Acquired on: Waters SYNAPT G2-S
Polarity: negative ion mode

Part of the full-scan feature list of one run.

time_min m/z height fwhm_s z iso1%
8.54 456.090 4.8e2 16 - -
8.54 533.235 3.9e2 8 - -
8.54 351.182 3.3e2 13 - -
8.55 313.238 1.4e3 5 - -
8.55 271.229 1.1e3 6 - -
8.55 269.213 7.6e2 7 - -
8.55 423.171 3.8e2 9 - -
8.57 297.244 2.2e3 4 1 20
8.57 955.458 1.7e3 41 - -
8.57 371.246 1.1e3 6 - -
8.57 794.407 9.7e2 21 - -
8.57 315.254 5.7e2 3 - -
8.59 374.169 6.5e2 27 - -
8.59 343.249 5.6e2 7 - -
8.59 375.165 3.3e2 7 - -
8.61 255.233 1.8e3 5 - -
8.61 112.985 1.2e3 5 - -
8.61 809.399 4.9e2 35 1 48
8.61 689.332 4.7e2 5 - -
8.63 793.403 2.0e3 64 - -
8.63 566.348 1.5e3 4 - -
8.63 401.158 4.5e2 8 - -
8.63 551.039 3.5e2 5 - -
8.65 330.175 5.0e2 18 - -
8.65 344.155 3.5e2 24 - -
8.65 153.019 2.9e2 16 - -
8.67 500.227 1.0e3 27 - -
8.69 377.197 4.4e2 8 - -
8.72 478.295 5.0e3 4 1 21
8.72 281.249 4.6e2 5 - -
8.72 795.408 3.4e2 25 - -
8.72 451.202 2.9e2 13 - -
8.74 556.321 3.6e2 5 - -
8.74 501.230 3.3e2 39 - -
8.74 815.386 2.9e2 42 - -
8.75 529.304 7.6e2 7 - -
8.75 171.947 4.0e2 18 - -
8.75 289.145 3.6e2 11 - -
8.77 345.171 3.0e3 7 1 17
8.77 271.228 6.1e2 3 - -
